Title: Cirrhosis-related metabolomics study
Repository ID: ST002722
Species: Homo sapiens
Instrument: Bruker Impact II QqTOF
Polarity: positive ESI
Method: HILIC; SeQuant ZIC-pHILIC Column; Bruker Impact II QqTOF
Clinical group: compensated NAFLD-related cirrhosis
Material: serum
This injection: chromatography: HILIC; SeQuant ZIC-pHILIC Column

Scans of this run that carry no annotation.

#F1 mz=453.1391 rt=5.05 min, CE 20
435.131:49 235.098:78 207.092:100

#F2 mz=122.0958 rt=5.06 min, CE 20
122.098:100 80.050:55

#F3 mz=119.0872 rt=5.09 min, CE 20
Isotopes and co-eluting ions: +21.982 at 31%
72.081:100

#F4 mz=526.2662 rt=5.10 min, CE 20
524.371:100 523.358:7 506.362:5 185.077:4 184.074:51 105.110:3 104.107:40

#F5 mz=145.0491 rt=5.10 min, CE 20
84.081:100

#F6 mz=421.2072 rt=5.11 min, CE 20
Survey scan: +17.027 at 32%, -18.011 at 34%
385.181:94 371.171:66 171.139:100 151.075:85 123.080:77

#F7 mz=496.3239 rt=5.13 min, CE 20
494.325:4 478.329:7 185.077:6 184.073:100 105.110:5 104.107:71 86.096:5

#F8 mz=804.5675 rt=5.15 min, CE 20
184.074:77 177.113:31 147.102:37 133.086:77 103.076:46 89.059:100

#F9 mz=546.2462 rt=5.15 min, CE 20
544.340:100 432.311:6 415.306:7 414.302:17 335.184:7 197.081:17 184.074:70 104.107:64

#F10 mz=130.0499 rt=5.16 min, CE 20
86.096:100

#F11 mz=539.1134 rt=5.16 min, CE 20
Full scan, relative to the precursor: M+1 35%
539.112:100 184.076:38

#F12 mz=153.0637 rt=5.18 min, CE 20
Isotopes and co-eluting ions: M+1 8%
153.067:100 136.040:54 126.054:7 110.060:16 108.045:31 95.085:7 92.049:31 80.049:8 78.034:7

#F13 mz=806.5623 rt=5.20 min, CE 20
806.571:100 496.341:16 191.128:13 184.074:77 177.114:15 147.102:25 133.086:48 117.090:14 103.076:24 101.060:18 89.059:44 87.080:14

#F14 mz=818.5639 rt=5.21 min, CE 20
522.352:21 520.340:58 191.127:22 177.114:30 147.103:41 133.087:64 115.111:22 103.075:42 89.059:100 87.080:22

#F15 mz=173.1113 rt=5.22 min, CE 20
159.047:46 109.101:36 95.086:92 87.027:100 74.006:32 72.081:76

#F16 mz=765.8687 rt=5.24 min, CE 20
496.345:14 191.127:22 177.113:23 147.102:28 133.086:68 103.076:32 89.060:100 87.080:20

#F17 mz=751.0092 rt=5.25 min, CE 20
191.129:22 177.112:24 147.102:35 133.087:60 103.076:54 101.060:17 89.060:100 87.080:22

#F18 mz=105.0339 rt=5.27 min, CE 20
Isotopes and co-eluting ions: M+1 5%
77.039:100

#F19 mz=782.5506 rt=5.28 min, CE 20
780.548:14 235.154:4 205.145:4 191.128:8 185.077:6 184.074:100 177.111:7 147.102:13 145.122:6 133.086:19 131.107:6 129.092:4 117.091:5 115.113:4 103.075:16 101.096:6 89.060:25 87.044:4

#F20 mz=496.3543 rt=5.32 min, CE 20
494.324:4 478.330:7 185.077:6 184.074:100 105.110:4 104.107:72 86.096:5

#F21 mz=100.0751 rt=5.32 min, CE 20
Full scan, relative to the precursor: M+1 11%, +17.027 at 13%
100.075:100

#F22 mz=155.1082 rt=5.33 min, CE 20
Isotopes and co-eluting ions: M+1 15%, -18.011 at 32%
153.067:100 136.040:80 110.060:20 109.076:19 108.045:34 95.086:51 92.049:48 67.054:20

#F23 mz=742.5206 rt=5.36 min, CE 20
191.128:36 184.074:37 177.113:28 147.103:35 133.087:84 129.092:15 117.092:23 115.112:15 103.075:46 101.096:15 101.060:18 89.060:100 87.080:25

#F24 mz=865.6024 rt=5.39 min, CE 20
205.143:20 191.129:31 177.112:26 147.102:42 133.087:63 117.092:21 115.113:29 103.075:56 89.060:100

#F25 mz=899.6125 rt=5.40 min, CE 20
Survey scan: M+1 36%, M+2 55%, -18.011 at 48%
627.536:43 496.337:52 453.145:58 177.113:37 147.102:56 133.086:57 103.075:62 89.059:100

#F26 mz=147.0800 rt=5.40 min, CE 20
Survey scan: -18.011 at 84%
84.081:100

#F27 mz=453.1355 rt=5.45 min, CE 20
435.135:9 252.096:19 251.093:100 235.098:29 224.089:12 223.086:54 207.091:37

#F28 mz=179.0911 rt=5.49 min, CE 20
105.034:100

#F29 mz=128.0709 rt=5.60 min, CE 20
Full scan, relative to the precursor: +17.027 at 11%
84.044:100

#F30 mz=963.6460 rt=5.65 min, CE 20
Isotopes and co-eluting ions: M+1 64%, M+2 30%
963.641:100 961.629:8 524.370:6 497.344:29 496.340:81 482.327:6 468.306:13

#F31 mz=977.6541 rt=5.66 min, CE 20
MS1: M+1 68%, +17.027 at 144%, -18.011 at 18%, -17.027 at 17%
977.660:21 975.647:7 974.625:4 524.376:5 522.356:6 520.342:5 498.344:9 497.344:38 496.340:100

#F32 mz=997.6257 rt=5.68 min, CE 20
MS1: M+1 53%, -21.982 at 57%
997.622:12 995.683:3 994.684:13 993.679:7 525.370:3 524.370:18 523.359:8 522.355:23 521.344:17 520.340:56 498.343:6 497.344:28 496.340:100

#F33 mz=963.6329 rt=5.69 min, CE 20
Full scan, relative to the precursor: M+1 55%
963.639:90 961.640:11 498.349:8 497.344:26 496.342:100 483.330:7 482.325:10 478.293:7 468.312:13

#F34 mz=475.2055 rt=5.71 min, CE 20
460.282:17 338.277:9 337.274:100 335.260:5 306.280:6 287.236:4 216.065:4 162.092:3

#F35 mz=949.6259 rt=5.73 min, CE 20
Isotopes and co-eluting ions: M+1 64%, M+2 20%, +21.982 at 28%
949.631:9 498.347:5 497.345:25 496.341:100 494.324:4

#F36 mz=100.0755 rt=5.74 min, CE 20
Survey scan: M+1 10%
100.076:100 83.073:27

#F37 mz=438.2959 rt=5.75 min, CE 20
438.299:100

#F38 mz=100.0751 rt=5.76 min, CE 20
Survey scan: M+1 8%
100.076:100

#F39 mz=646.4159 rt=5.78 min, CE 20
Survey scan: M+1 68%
646.414:69 644.396:50 417.336:85 415.321:77 399.324:98 382.317:48 381.315:85 184.072:100

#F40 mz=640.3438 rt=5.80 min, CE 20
640.348:100 415.317:49 337.277:72 89.060:65
